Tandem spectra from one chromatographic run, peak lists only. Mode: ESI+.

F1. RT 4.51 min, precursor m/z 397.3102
mz 81.0704 y 198
mz 95.0859 y 314
mz 107.0859 y 236
mz 109.1015 y 262
mz 121.1014 y 324
mz 133.1012 y 278
mz 135.1168 y 287
mz 147.1167 y 575
mz 161.1324 y 999
mz 191.1795 y 259

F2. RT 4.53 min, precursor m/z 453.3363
mz 95.0859 y 355
mz 107.0857 y 197
mz 109.1014 y 266
mz 121.1013 y 238
mz 133.1012 y 239
mz 135.1169 y 224
mz 185.1324 y 999
mz 187.1481 y 336
mz 189.1636 y 217
mz 203.1792 y 232

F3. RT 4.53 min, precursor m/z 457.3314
mz 57.0706 y 103
mz 69.0705 y 135
mz 81.0704 y 752
mz 95.0859 y 962
mz 109.1015 y 417
mz 121.1013 y 110
mz 123.1170 y 437
mz 137.1325 y 999
mz 213.1272 y 102
mz 215.1430 y 120

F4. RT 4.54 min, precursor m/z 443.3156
mz 69.0705 y 144
mz 81.0704 y 630
mz 95.0859 y 999
mz 109.1015 y 450
mz 121.1015 y 183
mz 123.1169 y 390
mz 135.1170 y 147
mz 137.1325 y 970
mz 149.1323 y 138
mz 217.1225 y 156

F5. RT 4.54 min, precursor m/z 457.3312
mz 57.0706 y 107
mz 69.0705 y 117
mz 81.0704 y 737
mz 95.0859 y 999
mz 96.0892 y 102
mz 109.1015 y 380
mz 123.1170 y 434
mz 137.1325 y 963
mz 138.1358 y 156
mz 215.1432 y 111

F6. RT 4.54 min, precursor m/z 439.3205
mz 81.0704 y 540
mz 95.0859 y 999
mz 109.1015 y 813
mz 121.1013 y 617
mz 123.1169 y 549
mz 135.1169 y 565
mz 147.1168 y 630
mz 189.1273 y 561
mz 191.1794 y 610
mz 203.1429 y 637

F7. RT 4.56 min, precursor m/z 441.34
mz 95.0858 y 389
mz 107.0858 y 499
mz 109.1013 y 240
mz 119.0856 y 303
mz 121.1014 y 281
mz 133.1009 y 228
mz 147.1167 y 267
mz 161.1324 y 625
mz 179.1429 y 999
mz 189.1634 y 326

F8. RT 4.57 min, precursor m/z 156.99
mz 74.9381 y 273
mz 78.9976 y 171
mz 92.9485 y 80
mz 97.0080 y 277
mz 106.9922 y 999
mz 115.9643 y 973
mz 116.9613 y 33
mz 125.0026 y 992
mz 126.9554 y 34
mz 133.9747 y 150

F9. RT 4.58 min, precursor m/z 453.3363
mz 64.0660 y 377
mz 95.0859 y 488
mz 109.1014 y 334
mz 119.0855 y 329
mz 121.1013 y 353
mz 135.1168 y 364
mz 147.1168 y 334
mz 185.1323 y 999
mz 187.1483 y 404
mz 189.1635 y 339

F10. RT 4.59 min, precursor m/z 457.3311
mz 69.0705 y 143
mz 81.0704 y 690
mz 95.0859 y 999
mz 107.0858 y 178
mz 109.1014 y 481
mz 119.0854 y 140
mz 121.1013 y 203
mz 123.1169 y 458
mz 135.1169 y 190
mz 137.1324 y 903

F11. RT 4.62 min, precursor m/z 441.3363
mz 81.0703 y 379
mz 95.0859 y 815
mz 107.0858 y 450
mz 109.1014 y 489
mz 121.1013 y 625
mz 133.1012 y 324
mz 135.1168 y 876
mz 149.1325 y 490
mz 191.1794 y 999
mz 203.1793 y 335

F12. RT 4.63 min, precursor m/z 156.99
mz 74.9381 y 288
mz 78.9975 y 164
mz 92.9485 y 88
mz 97.0079 y 285
mz 106.9922 y 990
mz 110.0715 y 38
mz 115.9643 y 973
mz 125.0026 y 999
mz 126.9555 y 45
mz 133.9747 y 166

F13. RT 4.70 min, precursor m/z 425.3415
mz 81.0704 y 643
mz 95.0860 y 999
mz 107.0859 y 446
mz 109.1015 y 611
mz 121.1014 y 469
mz 123.1171 y 454
mz 133.1013 y 541
mz 147.1169 y 423
mz 161.1325 y 531
mz 189.1638 y 443

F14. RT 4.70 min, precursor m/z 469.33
mz 81.0704 y 549
mz 95.0859 y 999
mz 105.0339 y 658
mz 107.0857 y 593
mz 109.1015 y 767
mz 121.1013 y 694
mz 133.1012 y 601
mz 135.1170 y 706
mz 137.1322 y 445
mz 187.1487 y 449

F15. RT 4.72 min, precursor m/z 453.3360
mz 81.0704 y 565
mz 95.0859 y 999
mz 107.0858 y 367
mz 109.1015 y 521
mz 121.1014 y 424
mz 123.1169 y 364
mz 135.1168 y 479
mz 137.1325 y 635
mz 185.1324 y 497
mz 187.1478 y 290

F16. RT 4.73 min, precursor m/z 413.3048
mz 81.0704 y 646
mz 95.0859 y 880
mz 107.0857 y 193
mz 109.1014 y 366
mz 121.1013 y 190
mz 123.1170 y 355
mz 133.1012 y 189
mz 137.1325 y 999
mz 205.1223 y 225
mz 233.1167 y 226

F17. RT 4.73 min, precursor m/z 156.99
mz 74.9381 y 283
mz 78.9976 y 157
mz 92.9485 y 93
mz 97.0080 y 268
mz 106.9923 y 956
mz 110.0716 y 36
mz 115.9643 y 999
mz 125.0026 y 962
mz 126.9555 y 37
mz 133.9747 y 158

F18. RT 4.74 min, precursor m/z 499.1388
mz 95.0860 y 92
mz 133.0647 y 160
mz 135.0441 y 864
mz 323.0911 y 181
mz 349.0703 y 945
mz 350.0735 y 173
mz 391.0800 y 107
mz 481.1286 y 340
mz 482.1317 y 90
mz 499.1385 y 999

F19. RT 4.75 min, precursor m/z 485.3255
mz 81.0704 y 626
mz 95.0859 y 999
mz 107.0860 y 543
mz 109.1014 y 654
mz 119.0857 y 438
mz 121.1014 y 658
mz 135.1169 y 466
mz 137.1328 y 453
mz 175.1483 y 433
mz 187.1479 y 577

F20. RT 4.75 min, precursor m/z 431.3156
mz 81.0704 y 767
mz 95.0859 y 999
mz 107.0859 y 199
mz 109.1015 y 500
mz 119.0856 y 170
mz 121.1011 y 212
mz 123.1169 y 403
mz 135.1168 y 175
mz 137.1325 y 994
mz 149.1324 y 193

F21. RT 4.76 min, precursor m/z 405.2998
mz 81.0704 y 400
mz 95.0859 y 503
mz 107.0856 y 503
mz 119.0856 y 512
mz 121.1012 y 544
mz 133.1012 y 734
mz 135.1169 y 422
mz 159.1168 y 559
mz 187.1478 y 595
mz 189.1636 y 999

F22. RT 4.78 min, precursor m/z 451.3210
mz 81.0704 y 564
mz 95.0859 y 999
mz 107.0858 y 646
mz 109.1014 y 589
mz 121.1013 y 807
mz 123.1166 y 412
mz 135.1169 y 684
mz 137.1323 y 536
mz 149.1329 y 377
mz 203.1795 y 390

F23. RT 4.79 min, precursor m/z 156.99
mz 74.9381 y 280
mz 78.9976 y 158
mz 92.9485 y 84
mz 97.0080 y 273
mz 106.9922 y 948
mz 110.0715 y 37
mz 115.9643 y 999
mz 125.0026 y 960
mz 126.9555 y 38
mz 133.9747 y 169

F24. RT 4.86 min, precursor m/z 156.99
mz 74.9381 y 294
mz 78.9976 y 152
mz 92.9485 y 96
mz 97.0080 y 249
mz 106.9923 y 879
mz 110.0716 y 34
mz 115.9643 y 999
mz 125.0027 y 858
mz 126.9557 y 33
mz 133.9747 y 162

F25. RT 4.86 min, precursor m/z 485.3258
mz 81.0703 y 699
mz 95.0859 y 999
mz 107.0857 y 380
mz 109.1014 y 531
mz 119.0857 y 410
mz 121.1013 y 477
mz 123.1169 y 529
mz 133.1011 y 423
mz 135.1168 y 473
mz 137.1324 y 482

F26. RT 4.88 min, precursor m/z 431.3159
mz 95.0858 y 541
mz 119.0856 y 843
mz 121.1013 y 538
mz 133.1010 y 580
mz 147.1167 y 606
mz 159.1167 y 505
mz 161.1323 y 555
mz 189.1636 y 562
mz 191.1792 y 626
mz 385.3098 y 999

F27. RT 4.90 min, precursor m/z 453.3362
mz 81.0704 y 614
mz 95.0859 y 999
mz 107.0858 y 639
mz 109.1015 y 648
mz 121.1013 y 693
mz 133.1012 y 515
mz 135.1169 y 524
mz 137.1326 y 541
mz 185.1324 y 640
mz 189.1635 y 564

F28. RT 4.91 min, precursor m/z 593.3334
mz 161.0573 y 796
mz 189.0893 y 114
mz 193.0835 y 203
mz 203.1045 y 130
mz 229.1197 y 999
mz 245.1154 y 113
mz 261.1084 y 119
mz 311.1600 y 228
mz 327.1928 y 149
mz 329.1726 y 596

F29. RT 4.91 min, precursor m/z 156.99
mz 74.9381 y 295
mz 78.9975 y 142
mz 92.9485 y 87
mz 97.0080 y 229
mz 106.9922 y 851
mz 110.0714 y 32
mz 115.9643 y 999
mz 125.0026 y 858
mz 126.9556 y 27
mz 133.9746 y 156

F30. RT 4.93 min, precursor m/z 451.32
mz 81.0704 y 631
mz 95.0859 y 999
mz 107.0860 y 710
mz 109.1015 y 804
mz 121.1013 y 752
mz 135.1172 y 581
mz 147.1165 y 463
mz 149.1322 y 503
mz 197.1331 y 508
mz 215.1425 y 537

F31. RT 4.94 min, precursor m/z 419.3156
mz 95.0859 y 529
mz 107.0858 y 352
mz 119.0857 y 462
mz 121.1013 y 500
mz 133.1012 y 505
mz 135.1169 y 504
mz 187.1482 y 335
mz 189.1636 y 999
mz 201.1637 y 353
mz 207.1742 y 517

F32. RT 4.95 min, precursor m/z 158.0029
mz 55.9351 y 342
mz 74.9381 y 165
mz 78.9975 y 182
mz 97.0080 y 276
mz 106.9922 y 999
mz 115.9643 y 437
mz 117.9597 y 438
mz 125.0026 y 993
mz 128.9508 y 487
mz 135.9453 y 236

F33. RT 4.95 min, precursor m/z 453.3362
mz 81.0704 y 607
mz 95.0859 y 999
mz 107.0858 y 193
mz 109.1014 y 498
mz 121.1013 y 283
mz 123.1169 y 440
mz 135.1169 y 280
mz 137.1325 y 763
mz 149.1325 y 302
mz 185.1324 y 216

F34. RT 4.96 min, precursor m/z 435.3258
mz 81.0704 y 483
mz 95.0859 y 882
mz 109.1014 y 593
mz 121.1015 y 411
mz 123.1169 y 416
mz 149.1324 y 428
mz 183.1168 y 638
mz 185.1325 y 436
mz 389.3202 y 999
mz 435.3253 y 398

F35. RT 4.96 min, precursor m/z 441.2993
mz 81.0704 y 543
mz 95.0859 y 999
mz 107.0858 y 700
mz 109.1014 y 662
mz 121.1013 y 746
mz 133.1011 y 498
mz 135.1168 y 617
mz 147.1167 y 479
mz 161.1326 y 460
mz 441.2968 y 732

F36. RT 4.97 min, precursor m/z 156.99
mz 74.9381 y 294
mz 78.9975 y 128
mz 92.9485 y 93
mz 97.0080 y 201
mz 106.9922 y 750
mz 110.0715 y 28
mz 115.9643 y 999
mz 116.9611 y 29
mz 125.0026 y 766
mz 133.9747 y 159

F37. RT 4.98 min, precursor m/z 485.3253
mz 64.0412 y 491
mz 81.0705 y 639
mz 95.0858 y 999
mz 107.0859 y 500
mz 109.1014 y 701
mz 121.1011 y 427
mz 135.1167 y 434
mz 137.1327 y 423
mz 467.3147 y 415
mz 485.3260 y 481

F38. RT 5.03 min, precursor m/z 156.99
mz 74.9381 y 281
mz 78.9975 y 115
mz 92.9485 y 88
mz 97.0080 y 188
mz 106.9922 y 672
mz 110.0715 y 29
mz 115.9643 y 999
mz 116.9611 y 27
mz 125.0026 y 681
mz 133.9747 y 166

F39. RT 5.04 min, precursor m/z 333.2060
mz 111.0806 y 293
mz 143.0854 y 193
mz 157.1011 y 218
mz 159.1168 y 260
mz 187.1478 y 225
mz 199.1480 y 379
mz 201.1636 y 999
mz 227.1792 y 410
mz 245.1898 y 730
mz 287.2001 y 321

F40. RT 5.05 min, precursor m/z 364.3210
mz 88.0761 y 75
mz 91.0547 y 999
mz 92.0581 y 56
mz 118.0866 y 57
mz 242.2475 y 125
mz 256.2633 y 523
mz 257.2668 y 74
mz 272.2583 y 373
mz 273.2615 y 52
mz 364.3208 y 277

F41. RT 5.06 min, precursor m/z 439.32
mz 81.0704 y 624
mz 95.0859 y 999
mz 107.0859 y 234
mz 109.1014 y 533
mz 121.1013 y 271
mz 123.1170 y 434
mz 135.1169 y 237
mz 137.1324 y 854
mz 191.1794 y 307
mz 203.1792 y 307

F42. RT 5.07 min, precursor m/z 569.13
mz 135.0441 y 96
mz 350.0738 y 94
mz 391.0807 y 144
mz 392.0843 y 290
mz 402.1053 y 117
mz 417.0598 y 211
mz 418.0636 y 562
mz 419.0665 y 151
mz 526.1213 y 141
mz 569.1345 y 999

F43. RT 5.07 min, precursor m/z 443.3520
mz 81.0704 y 509
mz 95.0859 y 940
mz 109.1015 y 595
mz 121.1013 y 511
mz 123.1170 y 483
mz 135.1169 y 543
mz 163.1480 y 487
mz 175.1481 y 973
mz 189.1638 y 999
mz 191.1795 y 640

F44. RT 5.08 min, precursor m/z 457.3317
mz 95.0860 y 999
mz 107.0859 y 743
mz 109.1016 y 830
mz 121.1015 y 781
mz 133.1013 y 688
mz 135.1170 y 786
mz 147.1169 y 575
mz 161.1327 y 533
mz 191.1796 y 596
mz 203.1432 y 471

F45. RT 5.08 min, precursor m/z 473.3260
mz 81.0704 y 562
mz 95.0860 y 904
mz 107.0858 y 763
mz 109.1016 y 747
mz 119.0859 y 513
mz 121.1014 y 999
mz 135.1170 y 592
mz 175.1483 y 762
mz 185.1332 y 529
mz 187.1485 y 517

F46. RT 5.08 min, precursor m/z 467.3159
mz 95.0861 y 766
mz 107.0859 y 442
mz 109.1016 y 468
mz 121.1015 y 619
mz 135.1171 y 456
mz 171.1171 y 579
mz 185.1327 y 673
mz 191.1797 y 517
mz 217.1225 y 759
mz 231.1383 y 999

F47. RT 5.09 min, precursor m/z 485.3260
mz 81.0704 y 619
mz 95.0862 y 999
mz 107.0859 y 716
mz 109.1018 y 712
mz 119.0859 y 700
mz 121.1014 y 704
mz 133.1013 y 717
mz 135.1172 y 866
mz 147.1169 y 586
mz 187.1484 y 617

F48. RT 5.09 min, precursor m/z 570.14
mz 135.0443 y 96
mz 392.0845 y 176
mz 393.0874 y 251
mz 403.1126 y 92
mz 418.0639 y 259
mz 419.0666 y 477
mz 420.0694 y 116
mz 527.1241 y 131
mz 537.1095 y 87
mz 570.1379 y 999

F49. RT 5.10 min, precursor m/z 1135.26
mz 391.0811 y 32
mz 392.0844 y 21
mz 417.0604 y 78
mz 418.0639 y 50
mz 567.1292 y 795
mz 568.1325 y 999
mz 569.1352 y 319
mz 570.1384 y 33

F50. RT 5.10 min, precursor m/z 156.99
mz 74.9382 y 283
mz 78.9976 y 125
mz 92.9486 y 87
mz 97.0081 y 213
mz 106.9924 y 721
mz 110.0716 y 30
mz 115.9644 y 999
mz 125.0028 y 723
mz 126.9557 y 25
mz 133.9748 y 159

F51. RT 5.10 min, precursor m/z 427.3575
mz 81.0705 y 693
mz 95.0860 y 999
mz 107.0860 y 320
mz 109.1016 y 536
mz 121.1015 y 350
mz 123.1171 y 397
mz 133.1014 y 262
mz 135.1170 y 346
mz 137.1326 y 835
mz 149.1327 y 260

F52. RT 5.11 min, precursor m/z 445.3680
mz 81.0705 y 614
mz 95.0861 y 999
mz 107.0860 y 614
mz 109.1015 y 735
mz 119.0858 y 612
mz 121.1016 y 633
mz 135.1170 y 764
mz 161.1326 y 736
mz 191.1795 y 722
mz 201.1640 y 578

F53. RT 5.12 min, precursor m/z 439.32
mz 81.0704 y 568
mz 95.0860 y 999
mz 109.1016 y 722
mz 121.1016 y 625
mz 123.1171 y 545
mz 161.1327 y 618
mz 171.1170 y 841
mz 173.1324 y 496
mz 189.1276 y 645
mz 203.1794 y 483

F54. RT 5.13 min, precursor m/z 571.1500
mz 167.0340 y 766
mz 168.0373 y 279
mz 185.0445 y 197
mz 186.0478 y 74
mz 403.1175 y 365
mz 404.1211 y 999
mz 405.1237 y 273
mz 429.0963 y 67
mz 430.1002 y 210
mz 571.1454 y 60

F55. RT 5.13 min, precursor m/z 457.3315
mz 81.0705 y 497
mz 95.0860 y 999
mz 107.0859 y 641
mz 109.1015 y 756
mz 119.0859 y 418
mz 121.1014 y 722
mz 123.1169 y 444
mz 135.1171 y 549
mz 147.1168 y 503
mz 161.1324 y 397

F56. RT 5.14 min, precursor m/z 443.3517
mz 81.0704 y 711
mz 95.0859 y 999
mz 107.0859 y 293
mz 109.1015 y 558
mz 121.1015 y 289
mz 123.1170 y 562
mz 133.1011 y 230
mz 135.1170 y 352
mz 137.1326 y 844
mz 175.1483 y 256

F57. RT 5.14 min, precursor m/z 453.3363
mz 81.0704 y 586
mz 95.0860 y 999
mz 107.0859 y 746
mz 109.1015 y 718
mz 121.1014 y 806
mz 133.1013 y 843
mz 135.1169 y 723
mz 149.1325 y 607
mz 173.1326 y 566
mz 199.1480 y 825

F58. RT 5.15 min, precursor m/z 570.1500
mz 135.0441 y 96
mz 167.0340 y 999
mz 168.0372 y 117
mz 185.0445 y 135
mz 403.1176 y 968
mz 404.1210 y 441
mz 405.1247 y 52
mz 429.0966 y 202
mz 430.1001 y 108
mz 570.1434 y 77

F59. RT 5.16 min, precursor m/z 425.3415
mz 95.0860 y 861
mz 107.0859 y 964
mz 109.1015 y 906
mz 119.0857 y 568
mz 121.1014 y 999
mz 123.1171 y 504
mz 133.1014 y 719
mz 135.1169 y 971
mz 147.1168 y 575
mz 243.2108 y 748

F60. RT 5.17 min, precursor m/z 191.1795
mz 69.0705 y 225
mz 83.0861 y 125
mz 93.0704 y 177
mz 95.0859 y 592
mz 107.0859 y 328
mz 109.1015 y 300
mz 121.1014 y 648
mz 135.1169 y 583
mz 149.1325 y 152
mz 191.1795 y 999

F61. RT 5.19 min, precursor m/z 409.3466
mz 81.0705 y 667
mz 95.0860 y 999
mz 107.0859 y 499
mz 109.1016 y 597
mz 121.1015 y 448
mz 123.1171 y 464
mz 135.1170 y 539
mz 137.1326 y 440
mz 187.1481 y 435
mz 201.1640 y 448

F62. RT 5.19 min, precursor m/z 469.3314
mz 69.0705 y 132
mz 81.0705 y 655
mz 95.0860 y 999
mz 107.0859 y 112
mz 109.1016 y 495
mz 121.1014 y 131
mz 123.1171 y 540
mz 135.1170 y 114
mz 137.1326 y 933
mz 243.1379 y 162

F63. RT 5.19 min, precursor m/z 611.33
mz 245.0833 y 91
mz 496.2107 y 121
mz 511.2331 y 396
mz 512.2410 y 225
mz 527.2668 y 849
mz 528.2698 y 212
mz 529.2866 y 438
mz 530.2896 y 97
mz 545.2777 y 999
mz 546.2810 y 212

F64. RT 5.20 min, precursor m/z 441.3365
mz 81.0705 y 624
mz 95.0860 y 999
mz 109.1015 y 434
mz 121.1014 y 160
mz 123.1170 y 442
mz 135.1167 y 186
mz 137.1326 y 990
mz 149.1324 y 176
mz 187.1480 y 156
mz 215.1426 y 186

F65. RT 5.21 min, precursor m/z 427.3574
mz 81.0704 y 649
mz 95.0860 y 999
mz 107.0858 y 772
mz 109.1015 y 771
mz 121.1014 y 877
mz 133.1013 y 555
mz 135.1169 y 802
mz 147.1169 y 567
mz 161.1326 y 596
mz 163.1482 y 582

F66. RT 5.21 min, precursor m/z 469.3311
mz 69.0706 y 128
mz 81.0704 y 695
mz 83.0861 y 122
mz 95.0860 y 999
mz 96.0892 y 121
mz 109.1015 y 496
mz 123.1171 y 464
mz 137.1326 y 903
mz 138.1359 y 191
mz 243.1379 y 148

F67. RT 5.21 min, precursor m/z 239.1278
mz 161.0963 y 175
mz 178.0990 y 92
mz 179.1068 y 227
mz 189.0911 y 150
mz 193.1225 y 270
mz 203.1068 y 97
mz 206.0938 y 96
mz 221.1174 y 999
mz 222.1207 y 132
mz 239.1277 y 151

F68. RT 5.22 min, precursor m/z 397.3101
mz 81.0705 y 262
mz 95.0860 y 449
mz 107.0860 y 238
mz 109.1016 y 298
mz 121.1015 y 321
mz 133.1014 y 263
mz 135.1170 y 274
mz 147.1169 y 602
mz 161.1326 y 999
mz 191.1796 y 271

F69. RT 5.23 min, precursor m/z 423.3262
mz 81.0704 y 552
mz 95.0860 y 999
mz 107.0859 y 536
mz 109.1015 y 712
mz 121.1014 y 680
mz 123.1170 y 422
mz 133.1013 y 526
mz 135.1171 y 495
mz 147.1169 y 498
mz 187.1480 y 514

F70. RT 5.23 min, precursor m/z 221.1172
mz 133.1013 y 165
mz 147.0805 y 132
mz 161.0961 y 436
mz 178.0988 y 256
mz 179.1066 y 390
mz 189.0911 y 289
mz 193.1224 y 550
mz 203.1068 y 215
mz 206.0936 y 271
mz 221.1171 y 999

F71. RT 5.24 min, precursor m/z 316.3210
mz 57.0706 y 130
mz 70.0657 y 83
mz 71.0861 y 113
mz 85.1016 y 74
mz 88.0761 y 315
mz 106.0866 y 716
mz 224.1494 y 21
mz 233.1560 y 44
mz 298.3104 y 23
mz 316.3208 y 999

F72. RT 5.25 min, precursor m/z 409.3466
mz 81.0704 y 714
mz 95.0860 y 999
mz 107.0859 y 560
mz 109.1015 y 640
mz 121.1013 y 495
mz 123.1170 y 469
mz 135.1168 y 553
mz 137.1325 y 548
mz 187.1482 y 533
mz 201.1637 y 455

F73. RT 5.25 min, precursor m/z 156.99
mz 74.9381 y 280
mz 78.9976 y 96
mz 92.9485 y 88
mz 97.0080 y 164
mz 106.9923 y 577
mz 110.0716 y 29
mz 115.9643 y 999
mz 116.9609 y 24
mz 125.0026 y 576
mz 133.9747 y 166

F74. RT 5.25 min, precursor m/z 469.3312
mz 69.0706 y 179
mz 81.0704 y 700
mz 95.0860 y 999
mz 107.0860 y 193
mz 109.1015 y 538
mz 121.1014 y 215
mz 123.1170 y 492
mz 135.1169 y 220
mz 137.1326 y 840
mz 149.1328 y 172

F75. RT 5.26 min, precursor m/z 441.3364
mz 81.0704 y 683
mz 95.0859 y 999
mz 107.0858 y 272
mz 109.1014 y 490
mz 119.0857 y 213
mz 121.1014 y 351
mz 123.1170 y 435
mz 135.1168 y 290
mz 137.1325 y 751
mz 147.1168 y 237

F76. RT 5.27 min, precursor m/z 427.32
mz 81.0704 y 749
mz 95.0859 y 999
mz 97.0652 y 316
mz 107.0858 y 402
mz 109.1015 y 590
mz 121.1014 y 465
mz 123.1169 y 460
mz 135.1169 y 429
mz 137.1324 y 743
mz 161.1324 y 319

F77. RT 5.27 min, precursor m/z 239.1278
mz 161.0960 y 168
mz 178.0987 y 84
mz 179.1065 y 219
mz 189.0909 y 142
mz 193.1222 y 258
mz 203.1066 y 91
mz 206.0936 y 96
mz 221.1171 y 999
mz 222.1204 y 145
mz 239.1275 y 172

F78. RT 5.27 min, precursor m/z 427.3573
mz 81.0704 y 655
mz 95.0859 y 999
mz 107.0858 y 370
mz 109.1015 y 600
mz 121.1014 y 450
mz 123.1170 y 472
mz 135.1169 y 376
mz 137.1325 y 648
mz 147.1169 y 293
mz 149.1324 y 284

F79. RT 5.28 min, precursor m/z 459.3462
mz 95.0859 y 999
mz 107.0858 y 595
mz 109.1014 y 914
mz 119.0857 y 550
mz 121.1014 y 679
mz 123.1170 y 496
mz 135.1170 y 694
mz 147.1166 y 607
mz 161.1324 y 558
mz 187.1480 y 533

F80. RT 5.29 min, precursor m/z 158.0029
mz 55.9351 y 293
mz 74.9381 y 208
mz 78.9975 y 177
mz 97.0080 y 295
mz 106.9922 y 985
mz 115.9643 y 599
mz 117.9597 y 569
mz 125.0026 y 999
mz 128.9508 y 383
mz 135.9454 y 206

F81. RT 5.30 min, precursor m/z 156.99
mz 74.9381 y 286
mz 78.9975 y 98
mz 92.9485 y 95
mz 97.0079 y 156
mz 106.9922 y 552
mz 110.0714 y 28
mz 115.9642 y 999
mz 116.9609 y 25
mz 125.0026 y 579
mz 133.9746 y 170

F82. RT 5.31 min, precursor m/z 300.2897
mz 56.0502 y 17
mz 57.0706 y 159
mz 58.0658 y 351
mz 71.0861 y 114
mz 81.0704 y 18
mz 85.1017 y 69
mz 95.0860 y 23
mz 104.0709 y 605
mz 282.2786 y 23
mz 300.2895 y 999

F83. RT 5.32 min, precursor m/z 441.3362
mz 81.0704 y 601
mz 95.0859 y 999
mz 107.0858 y 449
mz 109.1015 y 814
mz 121.1013 y 485
mz 123.1170 y 537
mz 135.1169 y 480
mz 137.1326 y 503
mz 147.1169 y 300
mz 149.1326 y 347

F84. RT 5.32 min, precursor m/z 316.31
mz 255.2319 y 200
mz 256.2352 y 999
mz 257.2379 y 185

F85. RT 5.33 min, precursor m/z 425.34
mz 81.0704 y 642
mz 95.0859 y 999
mz 107.0858 y 531
mz 109.1015 y 799
mz 121.1013 y 651
mz 135.1169 y 542
mz 147.1168 y 495
mz 161.1325 y 639
mz 163.1480 y 495
mz 175.1481 y 459

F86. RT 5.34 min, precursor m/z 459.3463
mz 95.0859 y 841
mz 107.0858 y 476
mz 109.1015 y 572
mz 121.1013 y 559
mz 123.1169 y 434
mz 135.1169 y 579
mz 147.1167 y 439
mz 191.1794 y 999
mz 423.3257 y 560
mz 459.3468 y 504

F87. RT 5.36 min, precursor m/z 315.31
mz 255.2316 y 999
mz 256.2350 y 410
mz 257.2379 y 36
mz 298.3101 y 22

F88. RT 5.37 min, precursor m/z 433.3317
mz 95.0860 y 483
mz 119.0858 y 311
mz 121.1013 y 390
mz 133.1013 y 334
mz 135.1170 y 397
mz 147.1169 y 384
mz 189.1638 y 999
mz 201.1638 y 316
mz 207.1743 y 324
mz 215.1795 y 359

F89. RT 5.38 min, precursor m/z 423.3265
mz 63.9751 y 532
mz 81.0705 y 577
mz 95.0860 y 802
mz 107.0859 y 797
mz 109.1014 y 729
mz 119.0857 y 581
mz 121.1014 y 999
mz 133.1013 y 773
mz 135.1169 y 920
mz 145.1013 y 601

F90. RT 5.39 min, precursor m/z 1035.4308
mz 105.0338 y 21
mz 117.0701 y 25
mz 142.0627 y 22
mz 238.1224 y 241
mz 239.1264 y 22
mz 260.1043 y 141
mz 292.0942 y 999
mz 293.0974 y 93
mz 529.2090 y 41

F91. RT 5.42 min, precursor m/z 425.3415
mz 81.0704 y 567
mz 95.0859 y 999
mz 107.0858 y 456
mz 109.1015 y 658
mz 121.1014 y 553
mz 123.1169 y 394
mz 135.1168 y 400
mz 175.1482 y 410
mz 189.1637 y 570
mz 203.1795 y 380

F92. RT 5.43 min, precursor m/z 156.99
mz 74.9381 y 284
mz 78.9976 y 86
mz 92.9485 y 85
mz 97.0080 y 138
mz 106.9923 y 468
mz 110.0715 y 25
mz 115.9643 y 999
mz 116.9611 y 28
mz 125.0026 y 478
mz 133.9747 y 167

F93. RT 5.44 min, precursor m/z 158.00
mz 55.9351 y 295
mz 74.9381 y 234
mz 76.9335 y 203
mz 97.0080 y 298
mz 106.9922 y 971
mz 115.9643 y 627
mz 117.9597 y 658
mz 125.0026 y 999
mz 128.9508 y 401
mz 135.9454 y 191

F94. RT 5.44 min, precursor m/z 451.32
mz 95.0858 y 999
mz 107.0858 y 747
mz 109.1015 y 761
mz 119.0859 y 584
mz 121.1014 y 929
mz 135.1168 y 775
mz 159.1167 y 587
mz 183.1172 y 560
mz 197.1323 y 642
mz 215.1429 y 651

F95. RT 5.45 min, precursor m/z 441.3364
mz 81.0704 y 616
mz 95.0859 y 999
mz 107.0858 y 589
mz 109.1014 y 735
mz 119.0857 y 544
mz 121.1014 y 690
mz 123.1169 y 524
mz 135.1168 y 640
mz 161.1323 y 487
mz 189.1637 y 643

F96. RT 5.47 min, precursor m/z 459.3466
mz 81.0703 y 568
mz 95.0859 y 999
mz 107.0857 y 547
mz 109.1014 y 870
mz 121.1012 y 637
mz 123.1168 y 477
mz 133.1012 y 494
mz 135.1168 y 579
mz 163.1483 y 401
mz 175.1483 y 410

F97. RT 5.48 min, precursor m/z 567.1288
mz 64.0494 y 70
mz 135.0439 y 47
mz 167.0341 y 49
mz 391.0808 y 158
mz 401.1017 y 52
mz 417.0601 y 264
mz 418.0620 y 52
mz 435.0697 y 44
mz 525.1190 y 46
mz 567.1283 y 999

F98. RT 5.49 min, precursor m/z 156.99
mz 74.9381 y 278
mz 78.9975 y 81
mz 92.9485 y 90
mz 97.0080 y 143
mz 106.9922 y 467
mz 110.0715 y 26
mz 115.9643 y 999
mz 116.9609 y 27
mz 125.0026 y 491
mz 133.9746 y 165

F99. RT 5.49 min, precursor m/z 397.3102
mz 81.0704 y 412
mz 95.0859 y 681
mz 107.0859 y 309
mz 109.1015 y 391
mz 119.0857 y 330
mz 121.1013 y 423
mz 135.1170 y 398
mz 147.1169 y 639
mz 161.1323 y 999
mz 351.3044 y 299

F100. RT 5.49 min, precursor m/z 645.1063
mz 135.0440 y 60
mz 431.0757 y 808
mz 432.0783 y 148
mz 549.1175 y 999
mz 550.1215 y 285
mz 565.1138 y 65
mz 566.1137 y 20

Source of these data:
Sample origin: Euphorbiaceae
Instrument: Q-Exactive Plus
Preparation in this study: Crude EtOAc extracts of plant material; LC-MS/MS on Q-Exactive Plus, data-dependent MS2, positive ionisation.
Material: plant crude extract
Method: Q-Exactive Plus, ddMS2, positive mode
Extract: ethyl acetate
Setting: New Caledonia
Project: New Caledonian Euphorbiaceae part2
Accession: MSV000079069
